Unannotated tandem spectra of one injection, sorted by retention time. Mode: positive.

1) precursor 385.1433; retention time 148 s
#mass	Rel. Int.
124.0758	12
180.1020	100
303.1705	34

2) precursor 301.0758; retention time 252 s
#mass	Rel. Int.
121.1017	5
123.1167	5
145.1009	4
147.1168	5
173.1327	6
179.1432	4
240.2331	14
255.2113	13
267.1025	4
301.0757	100

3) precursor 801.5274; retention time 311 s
#mass	Rel. Int.
411.2511	85
412.2548	10
413.2662	100

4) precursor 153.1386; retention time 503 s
#mass	Rel. Int.
79.9968	14
84.0115	8
88.0044	4
89.0021	100
92.0060	5
98.0074	17
100.0144	5
101.0113	18
102.0220	12
107.0011	4
112.0063	11
112.0181	16
117.9596	35
118.9675	4
130.0168	25
135.9702	18
140.9756	11
153.1387	8

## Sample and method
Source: Mus musculus
Acquired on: Q Exactive
Sample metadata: material: feces
Project: IHCair BSH mouse fecal QE
Accession: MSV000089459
